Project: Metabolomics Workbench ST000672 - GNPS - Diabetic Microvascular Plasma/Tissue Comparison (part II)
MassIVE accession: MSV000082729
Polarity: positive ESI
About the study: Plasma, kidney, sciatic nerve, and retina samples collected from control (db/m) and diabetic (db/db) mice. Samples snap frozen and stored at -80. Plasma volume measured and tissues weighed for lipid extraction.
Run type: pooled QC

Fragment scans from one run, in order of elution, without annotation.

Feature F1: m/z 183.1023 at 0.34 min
55.0575 18
69.0704 9
77.0404 18
99.0567 5
123.0501 6
141.0676 6
141.1093 100
165.0665 7
165.0946 14
166.0690 20

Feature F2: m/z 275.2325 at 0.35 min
88.1135 86
104.9938 24
135.0017 100
154.9772 45
186.9925 27
193.0465 40
215.0341 50
215.0896 83
223.1317 27
256.9647 23

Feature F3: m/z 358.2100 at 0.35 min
210.1835 100
227.2094 84
236.1640 19
270.2157 31
276.1405 17
281.1824 14
298.2119 36
341.0909 73
341.1936 34
358.2109 32

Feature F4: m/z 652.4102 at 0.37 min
133.0860 3
268.9972 4
288.1534 5
310.1304 3
409.1578 14
452.1568 3
488.2866 3
592.1375 5
635.3890 24
652.4095 100

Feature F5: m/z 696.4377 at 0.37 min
133.0864 3
288.1532 4
392.1374 5
453.3490 3
636.1319 3
666.6627 3
679.3944 5
679.4197 10
679.5125 12
696.4314 100

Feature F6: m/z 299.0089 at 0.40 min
130.9404 9
135.0025 100
187.0034 24
217.0144 9
217.0793 32
217.0978 17
243.0630 14
255.1324 20
258.0806 17
299.0079 63

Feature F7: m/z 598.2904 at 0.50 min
119.0567 3
184.1430 5
195.1101 3
212.1174 100
212.1595 4
387.1793 3
398.2407 6
409.1615 6
410.1677 12
598.2945 16

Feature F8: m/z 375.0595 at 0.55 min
88.1166 10
197.0858 4
237.1164 16
256.9662 100
358.1824 10
358.3093 15

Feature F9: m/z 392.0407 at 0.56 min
149.0237 94
150.0277 41
152.0723 7
167.0344 24
271.9424 66
279.1569 24
308.1909 19
374.2499 51
375.2441 83
376.2574 100

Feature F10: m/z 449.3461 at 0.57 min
74.0993 13
298.1405 1
302.1793 1
376.2596 12
449.3488 100

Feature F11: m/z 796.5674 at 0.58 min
376.2605 24
409.1630 100
410.1668 99
421.3182 56
796.5712 5

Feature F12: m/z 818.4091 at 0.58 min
119.0863 11
135.0801 3
267.1221 2
281.1373 6
387.1799 28
404.2078 19
415.2122 100
432.2393 56
818.4124 39
